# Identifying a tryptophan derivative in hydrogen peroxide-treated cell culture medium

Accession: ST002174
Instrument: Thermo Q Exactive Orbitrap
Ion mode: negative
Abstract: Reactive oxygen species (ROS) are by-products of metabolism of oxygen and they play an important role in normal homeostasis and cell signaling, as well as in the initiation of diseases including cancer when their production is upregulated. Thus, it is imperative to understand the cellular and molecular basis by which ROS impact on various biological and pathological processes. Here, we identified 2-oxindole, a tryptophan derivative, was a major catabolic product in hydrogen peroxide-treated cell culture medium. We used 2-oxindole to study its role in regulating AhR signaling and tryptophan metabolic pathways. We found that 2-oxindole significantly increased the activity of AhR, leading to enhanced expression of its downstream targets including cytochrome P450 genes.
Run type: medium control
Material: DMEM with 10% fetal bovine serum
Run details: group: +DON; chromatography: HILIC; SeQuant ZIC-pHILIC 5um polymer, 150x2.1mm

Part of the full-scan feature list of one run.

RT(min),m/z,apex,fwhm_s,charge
10.18,329.9227,2.4e5,17,-
10.18,160.0606,2.1e5,10,-
10.18,336.8986,1.9e5,19,1
10.18,311.9122,1.6e5,21,-
10.18,152.8828,1.1e5,14,-
10.18,316.0806,8.3e4,11,-
10.18,157.0358,5.2e4,13,-
10.18,315.9051,4.5e4,16,-
10.18,207.0678,4.5e4,11,-
10.18,236.1137,4.0e4,11,-
10.18,262.7840,3.6e4,11,-
10.18,202.8277,3.5e4,13,-
10.18,384.0779,3.3e4,10,-
10.18,396.8656,2.6e4,16,-
10.18,131.9558,2.4e4,13,-
10.18,264.7812,2.3e4,14,-
10.18,92.9106,2.3e4,10,-
10.18,209.0661,2.3e4,23,-
10.20,132.8853,2.5e5,16,-
10.20,96.9211,1.9e5,27,-
10.20,165.0396,1.7e5,11,-
10.20,406.9027,6.0e4,16,-
10.20,204.8249,5.4e4,14,-
10.20,154.8798,4.1e4,14,-
10.20,134.8826,3.5e4,13,-
10.20,334.9131,3.5e4,17,-
10.20,178.0714,3.2e4,17,-
10.20,318.0777,2.9e4,10,-
10.20,206.8219,2.7e4,15,-
10.20,434.8931,2.5e4,16,-
10.20,132.0291,2.2e4,32,-
10.23,87.0077,6.8e4,11,-
10.23,175.0716,3.9e4,10,-
10.23,277.9314,3.4e4,20,-
10.23,202.9280,2.4e4,23,-
10.25,146.8658,2.5e5,18,-
10.25,96.9515,2.2e5,15,-
10.25,412.0729,1.0e5,11,-
10.25,98.9481,8.6e4,9,-
10.25,108.9009,6.5e4,28,-
10.25,333.9158,5.9e4,21,-
10.25,335.9025,5.4e4,19,-
10.25,411.0764,3.0e4,10,-
10.25,136.8765,2.6e4,10,-
10.25,334.0955,2.4e4,9,-
10.27,246.0571,2.1e5,32,-
10.27,276.9317,2.0e5,19,-
10.27,148.8629,8.2e4,19,-
10.27,257.9247,7.6e4,19,-
10.27,248.0541,7.1e4,37,-
10.27,390.8862,6.5e4,19,1
10.27,191.0667,6.3e4,19,-
10.27,275.9353,5.1e4,19,-
10.27,259.9207,4.8e4,19,-
10.27,200.9310,4.7e4,36,-
10.27,664.1197,3.9e4,12,-
10.27,380.9057,3.4e4,16,-
10.27,260.9178,3.2e4,16,-
10.27,440.8726,3.0e4,15,-
10.27,92.9109,2.3e4,7,-
10.27,348.8884,2.3e4,15,-
10.30,252.9415,2.2e5,18,-
10.30,145.0510,1.0e5,15,-
10.30,346.8914,5.8e4,13,-
10.30,253.9416,3.2e4,18,-
10.30,236.9278,2.5e4,18,-
10.32,254.9385,7.9e4,18,-
10.32,197.9574,7.6e4,18,-
10.32,234.9309,6.7e4,18,-
10.32,110.8979,4.6e4,30,-
10.32,170.0450,4.2e4,15,-
10.32,308.1984,3.5e4,13,-
10.32,96.9592,2.3e4,35,-
10.35,96.9862,2.3e5,11,-
10.35,98.9838,9.3e4,11,-
10.35,251.9451,5.1e4,18,-
10.35,199.9534,3.1e4,18,-
10.37,198.9339,3.5e4,22,-
10.42,98.9475,1.1e5,12,-
10.42,196.0643,3.9e4,43,-
10.45,97.9722,2.4e5,6,-
10.45,283.0300,1.2e5,11,-
10.45,361.0076,5.9e4,8,-
10.45,318.0102,4.4e4,9,-
10.45,282.0335,3.0e4,8,-
10.45,78.9574,2.8e4,10,-
10.47,275.0541,1.9e5,27,1
10.47,319.0066,1.7e5,9,-
10.47,243.0272,7.3e4,10,-
10.47,214.0484,4.6e4,38,-
10.50,98.9838,1.3e5,30,-
10.50,113.0061,7.6e4,29,-
10.50,246.9779,5.6e4,13,-
10.50,299.0248,3.3e4,27,-
10.50,336.0222,2.5e4,10,-
10.50,396.0461,2.5e4,9,-
10.50,94.9964,2.3e4,12,-
10.53,291.9797,2.1e5,14,1
10.53,217.0864,1.2e5,17,-
10.53,145.0510,1.0e5,7,-
